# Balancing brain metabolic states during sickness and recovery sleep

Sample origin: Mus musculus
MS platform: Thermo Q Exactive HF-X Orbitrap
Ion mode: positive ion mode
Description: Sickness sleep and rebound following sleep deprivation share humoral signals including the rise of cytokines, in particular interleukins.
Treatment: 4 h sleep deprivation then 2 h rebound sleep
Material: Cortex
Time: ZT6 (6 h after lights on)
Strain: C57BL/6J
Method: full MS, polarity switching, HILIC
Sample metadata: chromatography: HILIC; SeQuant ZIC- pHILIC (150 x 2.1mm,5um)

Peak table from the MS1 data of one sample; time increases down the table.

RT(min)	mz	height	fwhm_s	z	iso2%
9.88	212.0689	5.6e5	13	-	-
9.88	631.0918	5.2e5	7	-	-
9.88	278.1244	4.9e5	11	-	-
9.88	180.0865	3.8e5	10	-	-
9.88	231.0263	3.1e5	8	-	-
9.88	186.0776	2.8e5	13	-	-
9.90	353.1137	1.6e6	7	1	-
9.90	305.0269	7.5e5	10	-	-
9.90	466.0202	6.3e5	6	-	-
9.90	271.1049	6.3e5	10	-	-
9.90	142.0229	4.9e5	3	-	-
9.90	131.1178	3.2e5	78	-	-
9.90	200.0758	2.8e5	8	-	-
9.90	446.0457	2.7e5	7	-	-
9.92	565.0829	1.7e6	7	-	-
9.92	89.0596	2.7e5	82	-	-
9.94	143.0296	1.9e6	10	-	-
9.94	422.9777	6.4e5	6	-	-
9.94	706.1019	5.6e5	6	-	-
9.94	687.0050	5.1e5	4	-	-
9.94	221.0766	4.0e5	15	-	-
9.94	600.0278	4.0e5	8	-	-
9.94	663.0593	3.5e5	6	-	-
9.94	143.0233	2.9e5	10	-	-
9.94	730.0472	2.8e5	4	-	-
9.96	247.1285	1.9e6	8	1	-
9.96	589.0284	8.8e5	6	-	-
9.96	448.0094	3.8e5	7	-	-
9.96	299.9696	3.5e5	8	-	-
9.98	98.9841	3.2e6	3	-	-
9.98	545.9862	1.9e6	7	1	-
9.98	164.0082	1.2e6	20	-	-
9.98	459.0087	5.7e5	10	-	-
9.98	142.0132	5.3e5	9	-	-
9.98	643.9628	3.6e5	7	-	-
9.98	142.0306	3.4e5	12	-	-
9.98	482.9541	3.2e5	10	-	-
9.99	502.9440	2.9e6	8	1	-
9.99	379.9357	6.3e5	16	-	-
9.99	142.0297	5.0e5	10	-	-
9.99	465.0773	4.7e5	9	-	-
9.99	248.0874	3.9e5	10	-	-
9.99	486.9842	2.9e5	9	-	-
10.01	317.9898	1.3e6	13	-	-
10.03	459.9019	4.7e6	9	1	2
10.03	335.0731	1.3e6	9	1	-
10.03	443.9422	5.6e5	10	-	-
10.03	325.0619	3.2e5	8	-	-
10.05	196.9609	4.7e6	9	-	-
10.05	140.0106	3.4e6	8	-	-
10.05	258.1098	2.2e6	9	-	-
10.05	116.0106	1.2e6	9	-	-
10.05	81.0334	1.1e6	8	-	-
10.05	181.0705	4.6e5	8	-	-
10.07	338.0758	3.5e6	8	1	-
10.07	97.0283	8.0e5	9	-	-
10.07	274.9476	7.6e5	10	-	-
10.07	438.8416	6.5e5	10	-	-
10.07	212.0891	5.6e5	9	-	-
10.07	481.8839	4.7e5	11	-	-
10.07	127.0389	4.5e5	10	-	-
10.07	433.8863	4.3e5	9	-	-
10.07	599.8346	3.4e5	10	-	-
10.07	514.8367	3.3e5	9	-	-
10.07	400.9693	2.9e5	7	-	-
10.07	636.7590	2.8e5	8	-	-
10.07	399.9035	2.8e5	8	-	-
10.07	556.7929	2.7e5	10	-	-
10.09	400.8999	1.0e6	9	-	-
10.09	212.1202	4.7e5	15	-	-
10.09	120.9660	3.4e5	11	-	-
10.11	203.0524	4.0e6	8	1	-
10.11	336.8935	1.8e6	12	1	-
10.11	244.0788	6.5e5	9	-	-
10.11	383.1153	6.2e5	9	-	-
10.11	437.1329	6.0e5	8	-	-
10.11	494.8467	4.4e5	10	-	-
10.11	439.9120	4.3e5	12	-	-
10.11	380.9101	2.7e5	7	-	-
10.14	171.1127	3.7e6	15	-	-
10.14	156.0769	2.8e6	8	-	-
10.14	148.0603	2.5e6	15	-	-
10.14	216.0864	1.7e6	8	-	-
10.14	256.9274	9.4e5	19	-	-
10.14	402.0553	5.2e5	8	-	-
10.14	198.0759	3.2e5	8	-	-
10.16	109.0283	1.7e6	13	-	-
10.18	285.1205	1.1e6	17	1	-
10.18	278.0631	6.0e5	8	-	-
10.20	171.1126	3.4e6	3	-	-
10.20	112.0504	3.1e6	4	1	-
10.20	562.1538	1.1e6	9	1	-
10.20	482.1971	3.7e5	9	-	-
10.22	144.1018	3.6e6	8	1	-
10.22	588.0857	5.6e5	8	-	-
10.22	84.0807	5.4e5	8	-	-
10.22	469.0488	3.9e5	9	-	-
10.24	223.0744	5.0e6	6	1	4
10.24	194.0844	4.8e6	5	-	-
10.24	112.0504	4.0e6	6	1	-
10.24	346.0404	1.1e6	9	1	-
10.24	623.0306	4.8e5	9	-	-
10.26	268.1022	1.2e6	9	1	-
10.26	150.0549	4.9e5	55	-	-
10.26	219.1337	4.5e5	9	-	-
10.26	507.0335	3.0e5	6	-	-
10.27	114.0661	3.3e6	9	-	-
10.27	88.0215	3.0e5	10	-	-
10.31	191.0661	9.8e5	9	-	-
10.31	308.0739	2.9e5	10	-	-
10.33	219.0051	3.5e6	8	1	-
10.33	237.0156	2.1e6	8	1	-
10.33	313.0289	1.1e6	8	1	-
10.33	273.0365	1.0e6	9	1	-
10.33	225.0156	3.1e5	8	-	-
10.35	243.0262	1.9e6	9	1	-
10.35	176.9615	1.3e6	26	-	-
10.35	261.0366	9.0e5	9	-	-
10.35	283.0184	8.5e5	18	-	-
10.35	140.9947	4.4e5	9	-	-
10.37	303.0471	1.7e6	8	1	-
10.37	343.0395	4.9e5	8	-	-
10.37	316.9037	4.9e5	28	-	-
10.39	97.0283	5.4e5	6	-	-
10.43	114.0662	3.3e6	20	-	-
10.43	584.0880	1.9e6	8	1	-
10.43	589.0435	7.6e5	8	1	-
10.43	426.9908	5.8e5	14	-	-
10.43	502.9856	3.3e5	10	-	-
10.44	580.9726	8.1e5	10	-	-
10.44	665.0382	3.2e5	8	-	-
10.48	291.1295	1.9e6	8	1	-
10.50	649.0213	2.7e5	9	-	-
10.52	171.1127	3.8e6	40	-	-
10.52	529.9843	1.6e6	9	1	-
10.52	177.0545	8.4e5	91	-	-
10.52	683.9658	6.0e5	10	-	-
10.52	346.1256	5.9e5	9	-	-
10.52	262.0503	4.4e5	28	-	-
10.54	194.0845	4.8e6	29	-	-
10.54	125.0709	1.7e6	167	-	-
10.54	422.0354	1.3e6	10	1	-
10.54	529.9717	8.8e5	8	1	-
10.54	871.0598	6.3e5	7	1	-
10.54	567.9690	3.5e5	10	-	-
10.56	152.0566	5.4e6	9	1	-
10.56	427.0946	8.4e5	9	1	-
10.56	727.1221	6.4e5	7	1	-
10.56	538.0827	5.4e5	8	-	-
10.56	768.0665	3.9e5	6	-	-
10.56	442.0418	3.5e5	9	-	-
10.58	386.0466	1.4e6	10	1	-
10.58	540.0286	9.2e5	9	1	-
10.58	562.0104	3.0e5	9	-	-
10.58	453.0835	2.7e5	11	-	-
10.60	122.0811	3.5e6	32	-	-
10.60	147.0763	3.0e6	15	-	-
10.60	165.0879	2.2e6	15	-	-
10.60	120.1018	2.9e5	18	-	-
10.63	243.0738	1.7e6	10	-	-
10.65	212.0711	3.6e5	20	-	-
10.67	225.0156	2.1e6	8	-	-
10.67	242.6417	1.3e6	9	2	-
10.67	744.0817	5.1e5	9	1	-
10.67	234.0768	5.0e5	37	-	-
10.67	298.9924	3.6e5	6	-	-
10.67	320.1083	3.6e5	8	-	-
10.67	109.0284	3.0e5	8	-	-
10.69	261.0367	4.7e6	8	1	-
10.69	283.0185	3.1e6	6	1	-
10.69	278.0632	2.7e6	8	1	-
10.69	127.0389	2.1e6	8	1	-
10.69	207.0052	1.1e6	6	-	-
10.69	521.0660	8.7e5	7	-	-
10.69	243.0262	8.0e5	7	-	-
10.69	458.9821	4.4e5	7	-	-
10.69	372.5442	3.4e5	8	-	-
10.69	339.0138	3.4e5	7	-	-
10.69	418.9897	2.8e5	9	-	-
10.69	478.9566	2.7e5	7	-	-
10.71	205.1181	5.1e5	7	-	-
10.71	375.1140	4.7e5	7	-	-
10.71	205.0024	4.4e5	7	-	-
10.73	327.0793	4.4e6	5	-	-
10.73	263.0870	2.0e6	7	-	-
10.73	437.0002	1.4e6	9	-	-
10.73	343.0531	1.0e6	5	-	-
10.73	236.9377	4.5e5	9	-	-
10.73	253.9643	3.4e5	8	-	-
10.75	84.0443	3.2e6	5	-	-
10.75	408.1606	1.4e6	6	-	-
10.75	88.1120	1.2e6	52	-	-
10.75	394.8908	7.0e5	5	-	-
10.75	254.9481	5.6e5	11	-	-
10.75	404.0247	3.9e5	7	-	-
10.75	212.0894	3.8e5	8	-	-
10.75	241.0815	3.8e5	5	-	-
10.75	612.9636	3.1e5	6	-	-
10.77	114.0661	3.6e6	59	-	-
10.77	124.0869	2.8e6	73	1	-
10.77	552.8441	1.8e6	4	-	-
10.77	287.0868	1.1e6	8	-	-
10.77	102.0548	9.7e5	7	-	-
10.77	550.8803	6.3e5	4	-	-
10.77	76.2730	4.5e5	7	-	-
10.77	76.2737	3.5e5	6	-	-
10.77	710.0759	3.2e5	10	-	-
10.77	245.0764	2.9e5	5	-	-
10.77	269.0765	2.9e5	6	-	-
10.77	306.0943	2.8e5	6	-	-
10.77	136.0392	2.6e5	6	-	-
10.78	98.9841	3.9e6	11	-	-
10.78	187.0001	1.2e6	7	-	-
10.78	95.9957	7.4e5	10	-	-
10.80	132.1018	2.4e6	76	-	-
10.80	123.0402	4.5e5	21	-	-
10.82	78.9934	3.7e5	11	-	-
10.82	140.9946	3.3e5	7	-	-
10.82	709.7900	3.2e5	9	-	-
10.84	550.8677	3.8e6	12	1	-
10.84	415.9304	2.9e6	9	-	-
10.84	374.9040	2.6e6	11	-	-
10.84	140.0106	1.9e6	10	-	-
10.84	194.9946	1.3e6	17	-	-
10.84	726.8309	1.1e6	11	-	-
10.84	177.6574	6.9e5	11	-	-
10.84	176.2886	6.1e5	11	-	-
10.84	902.7945	6.0e5	16	-	-
10.84	714.8915	5.0e5	7	-	-
10.84	151.1115	3.8e5	14	-	-
10.86	88.2330	4.6e6	13	-	-
10.86	95.9965	2.0e6	16	-	-
10.86	721.8881	8.5e5	8	-	-
10.86	132.2243	6.5e5	11	-	-
10.86	572.8145	6.5e5	10	-	-
10.86	140.9495	5.9e5	9	-	-
10.86	354.8705	5.5e5	14	-	-
10.86	151.0963	5.1e5	23	-	-
10.86	271.9598	5.0e5	6	-	-
10.86	351.0144	4.4e5	13	-	-
10.86	78.3165	4.2e5	12	-	-
10.86	376.9006	4.2e5	12	-	-
10.86	217.9714	3.8e5	16	-	-
10.86	78.3171	3.3e5	11	-	-
10.86	117.0909	2.8e5	17	-	-
10.88	176.9524	3.9e6	40	-	-
10.88	219.0009	1.6e6	22	-	-
10.88	176.9830	1.2e6	14	-	-
10.88	728.8200	8.5e5	12	-	-
10.88	132.2228	8.3e5	11	-	-
10.88	897.8522	5.3e5	12	-	-
10.88	314.9435	4.1e5	17	-	-
10.88	218.0234	3.7e5	17	-	-
10.88	371.9651	3.4e5	7	-	-
10.90	176.9912	5.0e6	11	-	-
10.90	193.9753	3.4e6	11	-	-
10.90	176.9777	2.5e6	7	-	-
10.90	194.9816	2.0e6	17	-	-
10.90	352.9913	1.7e6	16	-	-
10.90	239.9668	1.5e6	16	-	-
10.90	392.9144	1.0e6	12	-	-
10.90	97.0048	9.3e5	9	-	-
10.90	220.0018	8.8e5	11	-	-
10.90	193.9818	5.6e5	13	-	-
10.90	417.9277	4.7e5	9	-	-
10.90	370.9649	4.6e5	11	-	-
10.90	410.9457	4.2e5	17	-	-
10.90	238.9927	3.5e5	11	-	-
10.91	194.0201	2.8e6	14	-	-
10.91	193.9926	2.4e6	17	-	-
10.91	552.8562	1.9e6	17	-	-
10.91	257.9773	1.6e6	14	-	-
10.91	545.9247	1.2e6	11	-	-
10.91	375.9047	4.8e5	17	-	-
10.91	139.1116	4.6e5	12	-	-
10.91	291.0818	4.3e5	10	-	-
10.91	172.0966	3.9e5	17	-	-
10.91	710.3622	3.6e5	16	-	-
10.91	122.0963	3.3e5	21	-	-
10.91	193.2138	2.8e5	11	-	-
10.93	176.9848	1.5e6	10	-	-
10.93	194.0046	1.4e6	12	-	-
10.93	176.9568	1.4e6	13	-	-
10.93	176.9612	1.3e6	14	-	-
10.93	613.1582	9.0e5	9	-	-
10.93	193.9888	8.9e5	12	-	-
10.93	463.1459	6.6e5	8	-	-
10.93	193.9853	6.1e5	18	-	-
10.93	194.0122	5.9e5	10	-	-
10.93	238.0376	5.3e5	9	-	-
10.93	315.9412	5.1e5	19	-	-
10.93	308.0808	5.1e5	10	-	-
10.93	352.9715	4.8e5	12	-	-
10.93	78.9939	4.5e5	9	-	-
10.93	352.9049	4.4e5	10	-	-
10.93	114.0549	3.3e5	16	-	-
10.93	581.8101	2.8e5	9	-	-
10.95	352.9478	2.8e6	12	-	-
10.95	376.8926	2.5e6	25	-	-
10.95	352.9525	1.5e6	10	-	-
10.95	393.9193	8.8e5	26	-	-
10.95	621.4431	6.3e5	19	-	-
10.95	710.2194	4.9e5	7	-	-
10.95	447.1164	4.0e5	7	-	-
10.95	464.1426	3.4e5	16	-	-
10.95	119.0855	2.7e5	22	-	-
10.97	193.9766	2.3e6	17	-	-
10.97	176.9582	1.3e6	14	-	-
10.97	177.9772	4.3e5	16	-	-
10.97	123.1167	3.2e5	11	-	-
10.97	165.1133	2.9e5	11	-	-
10.97	176.9465	2.9e5	14	-	-
10.99	621.5678	6.3e5	12	-	-
10.99	544.4562	5.1e5	16	-	-
10.99	429.0881	4.9e5	47	-	-
11.01	83.0603	1.0e6	145	-	-
11.01	194.0069	6.2e5	17	-	-
11.01	621.3179	6.0e5	9	-	-
11.01	352.9549	5.5e5	11	-	-
11.01	176.9366	5.4e5	19	-	-
11.01	172.1160	3.6e5	32	-	-
11.01	171.1490	3.4e5	11	-	-
11.03	176.2887	5.3e5	7	-	-
11.03	195.0038	4.8e5	19	-	-
11.03	709.7887	4.7e5	7	-	-
11.03	163.0752	3.6e5	174	-	-
11.04	109.0760	8.9e5	14	-	-
11.04	176.9276	5.4e5	29	-	-
11.04	193.9837	3.3e5	11	-	-
11.06	260.1964	2.9e6	11	1	-
11.06	263.0869	7.3e5	9	-	-
11.06	144.0655	2.9e5	55	-	-
11.08	215.0941	2.7e5	28	-	-
11.10	176.9666	3.6e6	28	-	-
11.10	126.1025	3.5e6	13	-	-
11.10	276.1955	7.1e5	294	-	-
11.12	104.1068	2.6e6	3	-	-
11.12	249.0714	4.1e5	7	-	-
11.12	327.2524	3.8e5	50	-	-
11.14	98.9841	4.4e6	7	-	-
11.16	176.9534	2.5e6	7	-	-
11.16	156.0767	2.8e5	28	-	-
11.17	709.7895	5.6e5	6	-	-
11.17	621.1922	3.6e5	21	-	-
11.19	104.0705	5.4e6	9	-	-
11.19	188.1154	1.2e6	10	-	-
11.19	205.1545	1.0e6	10	-	-
11.21	193.9927	1.3e6	19	-	-
11.21	710.0761	6.0e5	7	-	-
11.21	714.6422	3.6e5	13	-	-
11.23	212.0889	5.2e5	18	-	-
11.25	714.5571	5.8e5	9	-	-
11.25	196.0802	2.8e5	26	-	-
11.27	176.9675	4.2e6	13	-	-
11.27	194.0006	3.7e6	4	-	-
11.27	194.0039	1.4e6	10	-	-
11.27	212.1010	5.2e5	31	-	-
11.27	259.0210	4.7e5	8	-	-
11.27	176.2884	2.7e5	6	-	-
11.29	105.1039	7.1e5	4	-	-
11.29	90.0913	3.8e5	136	-	-
11.29	129.1103	2.7e5	29	-	-
11.30	444.0310	1.4e6	9	1	-
11.32	176.9504	1.0e6	10	-	-
11.32	195.9769	5.6e5	36	-	-
11.34	354.9141	4.6e5	25	-	-
11.34	619.9949	2.8e5	11	-	-
11.36	140.0107	6.9e5	38	-	-
11.36	240.1420	3.6e5	291	-	-
11.36	710.3618	3.1e5	9	-	-
11.36	178.9504	2.9e5	10	-	-
11.36	225.1312	2.7e5	36	-	-
11.38	714.6410	3.4e5	6	-	-
11.38	352.9137	3.0e5	19	-	-
11.40	135.1015	2.9e6	93	-	-
11.40	95.9966	6.2e5	13	-	-
11.42	265.1115	4.6e5	18	-	-
11.42	212.0711	3.8e5	27	-	-
11.43	139.0026	5.5e5	9	-	-
11.43	129.0182	5.1e5	9	-	-
11.45	98.9841	2.8e6	17	-	-
11.45	193.9934	9.0e5	8	-	-
11.45	352.9243	7.8e5	19	-	-
11.45	259.9662	5.1e5	292	-	-
11.45	147.0288	3.7e5	7	-	-
11.45	76.0757	2.8e5	15	-	-
11.49	709.7907	3.0e5	4	-	-
11.51	714.4742	3.4e5	9	-	-
11.51	313.1755	2.7e5	34	-	-
11.53	516.9667	1.0e6	8	-	-
11.53	176.9884	6.9e5	6	-	-
11.53	406.1452	3.4e5	8	-	-
11.55	322.9923	4.3e6	8	1	3
11.55	124.0869	2.3e6	10	-	-
11.55	341.0029	2.0e6	8	1	-
11.55	176.9790	6.4e5	25	-	-
11.55	692.9299	4.2e5	8	-	-
11.55	621.3171	3.2e5	10	-	-
11.57	614.7716	5.5e5	11	-	-
11.58	414.8618	4.9e5	39	-	-
